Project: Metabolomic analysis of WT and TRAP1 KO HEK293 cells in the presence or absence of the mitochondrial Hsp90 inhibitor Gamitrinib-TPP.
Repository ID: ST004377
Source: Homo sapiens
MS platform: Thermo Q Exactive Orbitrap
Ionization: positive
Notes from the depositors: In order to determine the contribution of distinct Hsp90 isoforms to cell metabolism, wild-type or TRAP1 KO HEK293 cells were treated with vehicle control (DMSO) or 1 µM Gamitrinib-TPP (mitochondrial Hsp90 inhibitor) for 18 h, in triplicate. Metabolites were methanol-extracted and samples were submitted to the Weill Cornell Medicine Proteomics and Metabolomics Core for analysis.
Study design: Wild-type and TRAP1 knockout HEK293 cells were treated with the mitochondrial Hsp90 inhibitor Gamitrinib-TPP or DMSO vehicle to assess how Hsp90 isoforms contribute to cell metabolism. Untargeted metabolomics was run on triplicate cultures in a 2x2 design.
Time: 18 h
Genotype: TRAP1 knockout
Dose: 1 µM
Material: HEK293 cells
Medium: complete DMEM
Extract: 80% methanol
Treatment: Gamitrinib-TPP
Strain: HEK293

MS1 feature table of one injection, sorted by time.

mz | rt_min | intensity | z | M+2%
680.766 | 12.86 | 2.7e4 | - | -
76.076 | 12.86 | 1.9e4 | - | -
417.927 | 12.86 | 1.9e4 | - | -
556.863 | 12.86 | 1.7e4 | - | -
442.857 | 12.86 | 1.6e4 | - | -
612.813 | 12.86 | 1.6e4 | - | -
199.169 | 12.86 | 1.4e4 | - | -
129.127 | 12.86 | 1.3e4 | - | -
218.943 | 12.88 | 5.6e4 | - | -
492.008 | 12.88 | 3.1e4 | - | -
145.050 | 12.88 | 3.0e4 | - | -
337.893 | 12.88 | 2.4e4 | - | -
284.053 | 12.88 | 2.2e4 | - | -
638.740 | 12.88 | 1.9e4 | - | -
86.024 | 12.88 | 1.8e4 | - | -
233.059 | 12.88 | 1.5e4 | - | -
638.810 | 12.88 | 1.5e4 | - | -
114.095 | 12.88 | 1.4e4 | - | -
435.883 | 12.88 | 1.4e4 | - | -
200.032 | 12.88 | 1.3e4 | - | -
227.127 | 12.88 | 1.3e4 | - | -
461.824 | 12.88 | 1.3e4 | - | -
756.718 | 12.88 | 1.3e4 | - | -
578.775 | 12.90 | 1.0e5 | 1 | -
323.091 | 12.90 | 5.8e4 | - | -
605.895 | 12.90 | 1.6e4 | - | -
610.851 | 12.90 | 1.6e4 | - | -
290.269 | 12.90 | 1.4e4 | - | -
362.890 | 12.90 | 1.3e4 | - | -
536.819 | 12.92 | 5.7e4 | - | -
811.730 | 12.92 | 3.4e4 | - | -
539.837 | 12.92 | 2.7e4 | - | -
413.887 | 12.92 | 2.7e4 | - | -
155.082 | 12.92 | 2.4e4 | - | -
732.772 | 12.92 | 1.8e4 | - | -
596.786 | 12.92 | 1.6e4 | - | -
241.155 | 12.92 | 1.5e4 | - | -
298.993 | 12.92 | 1.5e4 | - | -
382.959 | 12.92 | 1.5e4 | - | -
794.703 | 12.92 | 1.4e4 | - | -
